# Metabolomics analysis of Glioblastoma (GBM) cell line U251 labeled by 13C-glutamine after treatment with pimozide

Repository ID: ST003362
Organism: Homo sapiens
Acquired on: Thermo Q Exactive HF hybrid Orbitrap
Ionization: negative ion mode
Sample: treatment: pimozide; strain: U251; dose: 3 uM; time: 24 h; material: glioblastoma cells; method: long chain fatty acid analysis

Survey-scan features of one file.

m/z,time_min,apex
626.549,20.45,3.5e5
599.530,20.45,1.9e5
681.489,20.45,9.2e4
606.559,20.46,4.1e5
677.548,20.46,2.0e5
627.552,20.46,1.5e5
723.501,20.46,9.3e4
239.060,20.49,1.9e5
743.488,20.70,1.3e5
748.390,20.75,1.3e5
423.421,20.88,1.4e5
196.026,20.93,1.6e5
724.332,20.93,1.8e5
741.322,20.93,4.9e5
795.521,20.93,3.4e5
738.348,20.93,2.4e5
714.304,20.93,2.4e5
745.504,20.93,2.3e5
325.185,20.93,8.9e4
771.521,20.94,9.6e4
692.343,20.96,1.0e5
